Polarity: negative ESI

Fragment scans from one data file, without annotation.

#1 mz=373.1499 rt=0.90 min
1. 59.950 [81.3]
2. 98.110 [80.6]
3. 129.946 [76.4]
4. 142.014 [100.0]
5. 184.895 [83.2]
6. 325.904 [93.2]

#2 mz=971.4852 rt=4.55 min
1. 113.023 [78.6]
2. 157.013 [51.1]
3. 487.343 [100.0]
4. 583.364 [54.0]
5. 721.247 [47.5]
6. 843.009 [58.0]
7. 971.478 [56.4]

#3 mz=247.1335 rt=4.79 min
1. 149.096 [11.0]
2. 163.112 [77.1]
3. 194.147 [7.0]
4. 203.143 [100.0]
5. 247.132 [54.4]
